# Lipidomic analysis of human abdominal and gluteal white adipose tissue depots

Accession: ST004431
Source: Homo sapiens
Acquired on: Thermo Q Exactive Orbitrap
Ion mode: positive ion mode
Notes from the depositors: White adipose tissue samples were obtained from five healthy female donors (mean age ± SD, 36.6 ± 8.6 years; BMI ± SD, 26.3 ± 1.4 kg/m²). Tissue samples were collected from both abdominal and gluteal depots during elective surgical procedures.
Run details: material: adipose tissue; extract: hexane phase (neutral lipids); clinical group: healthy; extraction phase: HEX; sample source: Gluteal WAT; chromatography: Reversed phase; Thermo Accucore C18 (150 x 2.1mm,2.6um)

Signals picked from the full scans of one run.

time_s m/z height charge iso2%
572 426.8424 9.6e4 - -
572 342.2280 8.8e4 - -
572 299.2221 7.0e4 - -
572 863.7534 6.6e4 - -
572 838.7486 6.2e4 - -
572 401.2182 5.3e4 - -
574 607.3923 7.3e5 1 -
574 624.4188 4.9e5 1 -
574 652.4501 3.4e5 - -
574 477.0975 7.8e4 - -
574 259.1910 7.2e4 - -
574 522.8542 5.4e4 - -
577 372.1366 1.1e5 - -
577 836.7348 9.8e4 - -
577 396.3679 9.8e4 - -
577 598.5065 8.2e4 - -
577 275.2009 7.0e4 - -
577 315.2536 6.9e4 - -
577 489.4280 6.8e4 - -
580 460.3347 2.6e5 - -
580 411.3630 1.8e5 - -
580 270.2797 9.2e4 - -
580 490.3753 6.8e4 - -
582 624.5215 1.1e5 - -
582 328.3580 6.7e4 - -
585 513.4195 6.4e4 - -
585 458.3485 5.4e4 - -
587 539.4085 2.7e5 1 -
590 606.5107 2.5e5 - -
590 562.4841 9.9e4 - -
590 585.4506 7.9e4 - -
590 385.1546 6.8e4 - -
590 373.2958 6.2e4 - -
590 439.8726 5.6e4 - -
590 329.2524 5.6e4 - -
593 611.4658 1.2e5 - -
593 443.8331 7.0e4 - -
593 315.2728 5.3e4 - -
595 664.4532 9.5e4 - -
595 317.1155 7.5e4 - -
595 546.8324 6.2e4 - -
595 726.0241 5.6e4 - -
598 522.5984 2.6e5 1 -
598 469.3297 1.6e5 - -
598 647.4237 1.6e5 1 -
598 758.5720 8.7e4 - -
598 251.0006 8.4e4 - -
598 601.4425 7.7e4 - -
598 289.2742 7.2e4 - -
598 412.8540 7.1e4 - -
598 766.6204 6.0e4 - -
598 438.3493 5.7e4 - -
601 998.2908 2.9e5 1 -
601 552.4337 1.6e5 - -
601 336.1292 1.1e5 - -
603 601.4970 2.3e5 - -
603 573.8507 1.1e5 - -
603 446.3487 6.1e4 - -
606 490.8705 5.7e4 - -
606 259.9161 5.6e4 - -
606 312.2258 5.3e4 - -
609 519.4397 1.7e5 1 -
609 514.8777 6.2e4 - -
609 692.8359 6.0e4 - -
609 424.2037 5.6e4 - -
611 453.3258 1.1e5 - -
611 259.1330 8.4e4 - -
611 452.2348 6.4e4 - -
611 409.2725 5.9e4 - -
614 335.1259 4.9e5 - -
614 509.5054 4.6e5 1 -
614 531.4869 2.2e5 - -
614 554.4281 1.5e5 - -
614 342.8692 6.2e4 - -
617 521.3191 5.8e5 1 -
617 585.5293 7.0e4 - -
617 372.0666 6.8e4 - -
617 337.2355 6.4e4 - -
619 447.3841 3.5e5 - -
619 891.7849 1.4e5 - -
619 634.8773 1.2e5 - -
619 904.7629 1.0e5 - -
619 795.7271 8.3e4 - -
619 294.2409 8.1e4 - -
622 473.3998 9.5e5 1 -
622 357.1476 9.0e5 1 -
622 518.4578 8.8e5 1 -
622 371.1632 8.1e5 1 -
622 531.4419 6.6e5 1 -
622 672.5431 4.4e5 1 -
622 343.1319 3.7e5 - -
622 385.1789 3.1e5 - -
622 580.4949 3.0e5 - -
622 352.8981 2.3e5 - -
622 365.1061 2.2e5 - -
622 686.5572 1.6e5 - -
622 585.4505 1.6e5 - -
622 736.6098 1.5e5 - -
622 872.7722 1.5e5 - -
622 477.0977 1.4e5 - -
622 511.3559 1.3e5 - -
622 369.8884 1.2e5 - -
622 365.2782 1.2e5 - -
622 950.8035 1.2e5 - -
622 270.9781 1.2e5 - -
622 415.1065 1.2e5 - -
622 456.1414 1.2e5 - -
622 544.4220 1.2e5 - -
622 608.5266 1.1e5 - -
622 497.4576 1.1e5 - -
622 556.5299 1.1e5 - -
622 514.4843 1.0e5 - -
622 414.4314 9.6e4 - -
622 429.1231 8.6e4 - -
622 463.3778 8.5e4 - -
622 546.4649 8.4e4 - -
622 674.4124 7.5e4 - -
622 257.1000 7.4e4 - -
625 780.6358 4.6e5 1 -
625 524.5049 3.4e5 - -
625 904.8319 3.0e5 1 -
625 546.4879 2.4e5 - -
625 300.8959 2.3e5 - -
625 642.5318 1.7e5 - -
625 901.8063 1.6e5 - -
625 528.4993 1.4e5 - -
625 668.5469 1.1e5 - -
625 427.8472 8.1e4 - -
625 453.8624 8.1e4 - -
625 319.2848 6.5e4 - -
625 494.8307 6.1e4 - -
625 284.9106 6.0e4 - -
627 632.5273 4.2e5 1 -
627 662.5016 2.8e5 - -
627 576.4980 2.5e5 - -
627 368.8833 1.5e5 - -
627 511.4734 1.5e5 - -
627 606.5105 1.5e5 - -
627 862.7865 9.1e4 - -
627 888.7658 8.7e4 - -
627 641.8387 8.3e4 - -
627 411.1197 7.6e4 - -
627 919.8163 7.2e4 - -
630 774.2533 1.2e6 1 59
630 561.4499 1.1e6 1 -
630 536.5042 2.2e5 - -
630 611.5457 1.1e5 - -
633 556.4941 1.0e6 1 -
633 577.4445 8.1e5 - -
633 311.2581 2.9e5 - -
633 754.6197 1.7e5 - -
633 344.2437 1.6e5 - -
633 268.2123 1.2e5 - -
635 680.4324 1.5e6 - -
635 752.5380 1.4e6 1 17
635 731.4917 1.2e6 1 -
635 745.4923 1.1e6 1 17
635 721.5075 1.0e6 - -
635 835.5247 4.3e5 1 -
635 780.5335 3.4e5 1 -
635 792.6050 2.6e5 - -
635 652.5525 1.9e5 - -
635 383.3161 1.3e5 - -
635 507.1390 1.3e5 - -
635 448.3878 1.2e5 - -
638 736.5431 1.5e6 1 16
638 607.3922 1.3e6 1 -
638 753.4240 1.3e6 1 -
638 722.5301 1.2e6 - -
638 664.5337 5.1e5 - -
638 706.4941 5.0e5 1 -
638 821.4097 4.9e5 1 -
638 722.5016 4.6e5 - -
638 743.3925 4.2e5 1 -
638 551.2938 3.9e5 - -
638 770.4138 3.3e5 - -
638 670.4111 3.3e5 - -
638 281.2479 3.0e5 - -
638 648.4295 3.0e5 - -
638 685.4853 2.9e5 - -
638 720.5132 1.9e5 - -
638 750.5236 1.9e5 - -
638 493.1232 1.9e5 - -
641 1075.7128 4.3e5 1 32
641 685.3746 4.0e5 - -
641 704.0087 2.0e5 - -
641 280.2357 1.8e5 - -
641 751.5236 1.5e5 - -
641 304.1549 1.4e5 - -
641 492.8852 9.8e4 - -
643 1045.6497 2.0e5 1 -
643 505.3537 1.2e5 - -
646 564.4996 7.5e5 1 -
646 583.5142 6.2e5 - -
646 547.4732 6.1e5 - -
646 592.5307 2.1e5 - -
646 659.9844 1.4e5 - -
646 522.5986 1.3e5 - -
646 536.1668 1.2e5 - -
646 860.5971 9.7e4 - -
646 305.9127 9.1e4 - -
646 307.8573 8.7e4 - -
646 682.5630 7.9e4 - -
649 613.4814 1.3e6 1 16
649 587.4660 9.2e5 1 -
649 629.4562 3.5e5 1 -
649 533.4555 1.8e5 - -
649 337.2741 1.5e5 - -
649 483.3424 1.2e5 - -
649 578.4475 1.1e5 - -
649 259.9160 6.9e4 - -
651 637.9716 1.2e5 - -
651 432.2815 1.0e5 - -
651 284.8704 9.0e4 - -
651 395.2888 8.9e4 - -
651 668.5470 8.3e4 - -
651 325.2013 8.1e4 - -
651 817.5734 7.7e4 - -
651 476.3087 7.6e4 - -
651 257.1367 7.3e4 - -
651 270.2797 6.6e4 - -
654 522.5257 3.6e5 - -
654 340.3944 8.2e4 - -
654 904.7607 8.1e4 - -
654 454.8666 7.4e4 - -
654 302.2332 6.9e4 - -
654 768.6360 6.2e4 - -
657 396.9076 7.5e4 - -
657 424.2034 7.1e4 - -
660 550.2189 4.3e5 1 27
660 598.5059 3.5e5 1 -
660 603.4611 1.9e5 - -
662 639.4973 1.0e6 1 -
662 655.4718 2.3e5 - -
662 662.5719 9.0e4 - -
662 617.5153 8.2e4 - -
662 458.3490 6.7e4 - -
662 275.2011 6.7e4 - -
665 537.3549 1.2e5 - -
665 306.8523 1.1e5 - -
665 760.5852 9.7e4 - -
665 439.8728 7.1e4 - -
665 794.6514 6.4e4 - -
668 546.4560 3.7e5 - -
668 540.3946 2.3e5 - -
668 553.3908 1.5e5 - -
668 629.4782 1.0e5 - -
668 442.1258 9.4e4 - -
668 417.8036 7.2e4 - -
670 538.5206 6.5e5 1 -
670 520.5100 1.9e5 - -
670 734.5701 9.2e4 - -
670 334.8763 7.8e4 - -
670 301.9008 7.3e4 - -
673 560.5026 4.2e5 - -
673 550.4179 1.1e5 - -
673 330.3372 9.1e4 - -
673 656.5479 8.5e4 - -
676 624.5214 2.0e5 1 -
676 317.8860 9.7e4 - -
676 409.2727 5.8e4 - -
678 575.4660 1.6e5 - -
678 375.8449 6.6e4 - -
678 315.2537 6.4e4 - -
681 414.1837 8.8e4 - -
681 317.1156 8.6e4 - -
681 494.8310 6.2e4 - -
684 445.3686 6.5e4 - -
684 328.3217 6.0e4 - -
684 491.3757 5.6e4 - -
686 736.6102 1.8e5 1 -
686 430.3773 1.3e5 - -
686 550.6299 9.7e4 - -
686 375.3223 8.8e4 - -
686 741.5662 8.8e4 - -
686 932.7936 7.1e4 - -
689 686.5572 1.9e5 - -
689 372.1669 7.2e4 - -
689 513.4201 6.4e4 - -
692 658.5423 6.7e5 1 -
692 663.4969 4.2e5 - -
692 622.5422 1.6e5 - -
692 628.4997 8.6e4 - -
692 457.2742 5.6e4 - -
694 596.5274 2.7e5 - -
694 601.4823 2.2e5 - -
694 586.5055 1.6e5 - -
694 336.1293 1.5e5 - -
694 762.6261 1.1e5 - -
694 767.5827 9.9e4 - -
694 385.8737 8.7e4 - -
697 848.2740 6.9e5 1 68
697 563.8228 5.9e4 - -
700 363.2939 6.6e4 - -
705 582.5948 1.3e6 1 -
705 575.4915 3.2e5 - -
705 568.5791 1.5e5 - -
705 278.8939 1.1e5 - -
705 349.0608 8.6e4 - -
705 412.8540 8.3e4 - -
705 746.5649 7.9e4 - -
705 546.8327 7.2e4 - -
705 417.8037 6.7e4 - -
705 312.2258 6.3e4 - -
708 788.6418 1.1e5 - -
708 446.8890 8.3e4 - -
708 432.3330 6.7e4 - -
708 490.3762 5.9e4 - -
708 494.8313 5.6e4 - -
710 793.5980 9.1e4 - -
710 385.1547 8.5e4 - -
710 490.8708 8.3e4 - -
710 552.1982 7.2e4 - -
713 675.5174 1.3e5 - -
713 354.8951 8.8e4 - -
713 514.3773 7.8e4 - -
716 670.5624 1.9e5 1 -
716 714.5902 9.3e4 - -
719 631.4712 1.5e6 1 -
719 660.5576 9.3e5 1 13
719 638.5727 8.0e5 - -
719 429.2409 6.6e5 - -
719 634.5415 5.8e5 1 -
719 665.5130 5.1e5 1 -
719 683.4841 3.8e5 - -
719 639.4970 3.6e5 - -
719 676.5310 3.1e5 - -
719 505.3532 7.1e4 - -
721 710.4742 7.8e5 1 -
721 311.2582 6.3e5 1 -
721 657.4681 3.8e5 - -
721 623.3693 2.9e5 - -
721 285.2428 2.2e5 - -
721 567.4991 1.6e5 - -
721 674.4585 1.5e5 - -
721 340.2934 1.4e5 - -
721 537.3570 1.0e5 - -
721 259.1910 8.3e4 - -
721 337.2357 6.9e4 - -
724 605.4553 1.3e6 1 -
724 633.4893 4.7e5 1 -
724 549.4884 4.5e5 1 -
724 744.1707 3.1e5 1 61
724 407.2843 1.5e5 - -
724 420.3196 9.6e4 - -
724 253.1804 7.6e4 - -
727 558.5105 6.1e5 - -
727 579.4415 2.6e5 - -
727 584.4742 1.4e5 - -
727 696.5780 1.3e5 - -
727 523.4731 1.1e5 - -
727 270.2798 6.9e4 - -
729 416.3744 1.5e5 - -
729 702.5371 1.2e5 - -
729 342.3737 9.7e4 - -
732 664.5885 9.3e5 1 -
732 339.2897 6.9e5 - -
732 601.5224 6.6e5 1 -
732 685.5202 5.7e5 - -
732 680.5633 3.7e5 - -
732 619.5305 3.3e5 - -
732 700.5753 1.6e5 - -
732 394.3024 1.5e5 - -
732 551.5525 1.2e5 - -
732 442.3024 1.0e5 - -
732 377.3270 8.6e4 - -
732 486.3801 8.2e4 - -
732 429.2612 8.2e4 - -
732 270.2149 8.0e4 - -
732 490.3756 8.0e4 - -
732 257.1000 7.5e4 - -
732 272.2225 7.4e4 - -
735 689.5331 1.5e5 - -
735 681.9978 1.0e5 - -
735 319.2849 9.1e4 - -
735 315.2536 8.6e4 - -
735 553.3917 8.2e4 - -
735 259.9160 7.7e4 - -
735 878.7470 7.2e4 - -
737 436.3431 1.1e6 - -
737 313.2740 9.4e5 1 -
737 659.5060 7.0e5 - -
737 575.5042 7.0e5 1 -
737 337.2740 6.8e5 1 -
737 406.2808 6.6e5 - -
737 683.4843 4.2e5 - -
737 654.5466 3.9e5 - -
737 564.4999 3.4e5 - -
737 358.2015 2.4e5 1 -
737 593.5146 2.3e5 - -
737 569.4554 2.1e5 - -
737 684.5795 1.7e5 1 -
737 700.4748 1.5e5 - -
737 464.3748 1.2e5 - -
737 408.2310 9.0e4 - -
737 459.3030 8.2e4 - -
740 626.5368 8.1e5 1 -
740 600.5212 7.7e5 - -
740 605.4770 5.0e5 1 -
740 631.4928 3.3e5 1 -
